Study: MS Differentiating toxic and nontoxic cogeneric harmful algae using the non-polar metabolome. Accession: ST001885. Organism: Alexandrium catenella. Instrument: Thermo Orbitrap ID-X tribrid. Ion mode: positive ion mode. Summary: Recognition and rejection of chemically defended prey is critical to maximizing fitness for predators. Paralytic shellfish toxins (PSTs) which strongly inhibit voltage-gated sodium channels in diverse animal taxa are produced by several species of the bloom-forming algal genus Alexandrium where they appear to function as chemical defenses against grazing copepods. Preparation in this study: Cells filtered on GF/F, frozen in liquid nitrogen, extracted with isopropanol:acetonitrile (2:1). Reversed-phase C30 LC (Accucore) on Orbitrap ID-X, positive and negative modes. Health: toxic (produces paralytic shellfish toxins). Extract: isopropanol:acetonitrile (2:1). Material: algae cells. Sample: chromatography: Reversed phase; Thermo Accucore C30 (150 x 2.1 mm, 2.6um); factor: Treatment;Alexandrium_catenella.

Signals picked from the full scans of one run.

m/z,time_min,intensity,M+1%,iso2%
895.697,8.54,5.3e5,-,-
1710.477,8.55,1.4e6,119,88
575.503,8.55,6.1e5,-,-
930.849,8.56,1.2e6,-,-
1076.864,8.56,1.1e6,59,-
886.786,8.56,1.1e6,79,-
1092.917,8.56,6.1e5,87,-
860.770,8.56,5.5e5,-,-
947.729,8.56,4.1e5,60,-
968.864,8.57,1.3e6,92,-
1736.492,8.57,8.5e5,155,56
903.821,8.58,1.7e6,-,-
982.880,8.58,9.7e5,-,-
903.741,8.58,8.4e5,83,-
1883.556,8.58,4.8e5,119,-
1147.888,8.59,1.2e6,63,35
969.774,8.59,4.9e5,-,-
728.659,8.59,1.3e6,55,-
1116.917,8.59,1.0e6,-,-
1213.011,8.59,5.6e5,100,109
810.755,8.59,5.5e5,49,-
372.319,8.59,4.2e5,-,-
1224.990,8.60,3.2e6,94,49
1239.005,8.60,2.7e6,98,43
1181.922,8.60,5.8e5,77,-
952.834,8.60,5.4e5,-,-
888.802,8.60,4.4e5,-,-
926.819,8.60,4.3e5,-,-
1182.942,8.61,1.3e6,83,31
1175.840,8.61,4.6e5,77,-
1133.851,8.62,2.6e6,76,37
1198.974,8.62,2.3e6,92,36
1985.648,8.62,8.7e5,122,102
862.786,8.63,3.3e6,70,20
977.836,8.63,2.2e6,-,-
1212.989,8.63,1.9e6,76,32
905.757,8.63,8.4e5,50,-
1228.000,8.63,4.1e5,-,-
993.868,8.64,6.2e5,-,-
984.895,8.65,1.0e6,85,31
